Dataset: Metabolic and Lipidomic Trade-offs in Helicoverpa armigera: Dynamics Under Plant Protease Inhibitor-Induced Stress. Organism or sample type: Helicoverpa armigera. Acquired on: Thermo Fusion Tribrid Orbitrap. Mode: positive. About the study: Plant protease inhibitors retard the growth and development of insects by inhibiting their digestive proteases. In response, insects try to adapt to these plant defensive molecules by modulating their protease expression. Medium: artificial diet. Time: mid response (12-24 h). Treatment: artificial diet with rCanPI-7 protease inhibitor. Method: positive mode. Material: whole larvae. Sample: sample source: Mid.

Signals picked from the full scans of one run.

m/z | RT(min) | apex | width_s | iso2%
288.920 | 0.44 | 1.5e5 | 14 | -
485.355 | 0.56 | 3.4e5 | 8 | -
384.770 | 0.56 | 1.2e5 | 8 | -
365.103 | 0.56 | 1.2e5 | 8 | -
384.220 | 0.59 | 1.5e6 | 9 | -
367.194 | 0.59 | 1.4e6 | 9 | -
411.220 | 0.59 | 1.2e6 | 9 | -
696.434 | 0.59 | 8.7e5 | 10 | -
323.168 | 0.59 | 8.7e5 | 11 | -
455.246 | 0.59 | 8.2e5 | 8 | -
707.332 | 0.59 | 6.9e5 | 7 | -
553.295 | 0.59 | 6.0e5 | 8 | -
305.155 | 0.59 | 5.3e5 | 9 | -
499.272 | 0.59 | 5.0e5 | 8 | -
610.316 | 0.59 | 4.7e5 | 7 | -
781.458 | 0.59 | 4.6e5 | 8 | -
390.730 | 0.59 | 4.4e5 | 6 | -
266.158 | 0.59 | 4.1e5 | 7 | -
740.459 | 0.59 | 3.9e5 | 8 | -
340.194 | 0.59 | 3.7e5 | 9 | -
511.248 | 0.59 | 3.6e5 | 9 | -
456.207 | 0.59 | 3.4e5 | 11 | -
610.280 | 0.59 | 2.9e5 | 7 | -
553.258 | 0.59 | 2.6e5 | 7 | -
254.159 | 0.59 | 2.6e5 | 9 | -
459.277 | 0.59 | 2.4e5 | 11 | -
349.181 | 0.59 | 2.3e5 | 8 | -
268.102 | 0.59 | 2.2e5 | 9 | -
537.263 | 0.59 | 2.1e5 | 8 | -
395.093 | 0.59 | 2.0e5 | 8 | -
660.295 | 0.59 | 1.9e5 | 7 | -
569.290 | 0.59 | 1.9e5 | 7 | -
336.153 | 0.59 | 1.8e5 | 8 | -
343.159 | 0.59 | 1.8e5 | 11 | -
343.195 | 0.59 | 1.8e5 | 8 | -
784.485 | 0.59 | 1.6e5 | 8 | -
379.246 | 0.59 | 1.6e5 | 7 | -
370.733 | 0.59 | 1.4e5 | 8 | -
567.274 | 0.59 | 1.4e5 | 9 | -
401.259 | 0.59 | 1.4e5 | 7 | -
603.274 | 0.59 | 1.4e5 | 8 | -
760.431 | 0.59 | 1.3e5 | 11 | -
302.169 | 0.59 | 1.3e5 | 8 | -
272.159 | 0.59 | 1.2e5 | 9 | -
426.232 | 0.59 | 1.2e5 | 9 | -
582.284 | 0.59 | 1.2e5 | 9 | -
723.327 | 0.59 | 1.0e5 | 7 | -
318.200 | 0.59 | 9.8e4 | 15 | -
577.258 | 0.59 | 8.5e4 | 9 | -
375.185 | 0.59 | 7.6e4 | 9 | -
357.211 | 0.59 | 7.6e4 | 11 | -
575.277 | 0.59 | 6.6e4 | 9 | -
673.337 | 0.63 | 1.4e6 | 9 | -
801.384 | 0.63 | 1.0e6 | 9 | -
265.110 | 0.63 | 9.2e5 | 11 | -
717.363 | 0.63 | 7.5e5 | 9 | -
415.251 | 0.63 | 7.3e5 | 9 | -
478.167 | 0.63 | 7.1e5 | 9 | -
261.129 | 0.63 | 5.7e5 | 11 | -
845.410 | 0.63 | 5.4e5 | 8 | -
761.389 | 0.63 | 4.0e5 | 8 | -
537.300 | 0.63 | 4.0e5 | 9 | -
279.142 | 0.63 | 3.2e5 | 11 | -
282.047 | 0.63 | 3.1e5 | 9 | -
280.090 | 0.63 | 2.8e5 | 11 | -
307.042 | 0.63 | 2.8e5 | 8 | -
279.132 | 0.63 | 2.6e5 | 9 | -
381.077 | 0.63 | 2.1e5 | 8 | -
889.436 | 0.63 | 2.1e5 | 6 | -
437.177 | 0.63 | 2.0e5 | 8 | -
273.047 | 0.63 | 1.7e5 | 8 | -
286.174 | 0.63 | 1.6e5 | 9 | -
591.250 | 0.63 | 1.6e5 | 8 | -
316.184 | 0.63 | 1.6e5 | 9 | -
381.151 | 0.63 | 1.5e5 | 8 | -
288.190 | 0.63 | 1.3e5 | 15 | -
393.207 | 0.63 | 1.3e5 | 8 | -
515.113 | 0.63 | 1.2e5 | 9 | -
418.262 | 0.63 | 1.2e5 | 8 | -
805.415 | 0.63 | 1.1e5 | 11 | -
453.341 | 0.63 | 1.1e5 | 9 | -
462.288 | 0.63 | 1.1e5 | 9 | -
571.269 | 0.63 | 1.1e5 | 8 | -
375.127 | 0.63 | 1.0e5 | 8 | -
442.263 | 0.63 | 9.3e4 | 11 | -
440.247 | 0.63 | 9.3e4 | 9 | -
269.159 | 0.63 | 9.0e4 | 15 | -
430.262 | 0.63 | 8.3e4 | 11 | -
456.278 | 0.63 | 6.8e4 | 11 | -
330.200 | 0.63 | 6.7e4 | 8 | -
239.147 | 0.66 | 7.6e5 | 11 | -
317.098 | 0.66 | 6.7e5 | 9 | -
257.991 | 0.66 | 6.4e5 | 8 | -
377.143 | 0.66 | 6.2e5 | 13 | -
281.007 | 0.66 | 4.1e5 | 8 | -
425.108 | 0.66 | 3.7e5 | 9 | -
395.165 | 0.66 | 2.4e5 | 8 | -
415.099 | 0.66 | 2.2e5 | 9 | -
263.137 | 0.66 | 2.1e5 | 11 | -
222.987 | 0.66 | 1.9e5 | 6 | -
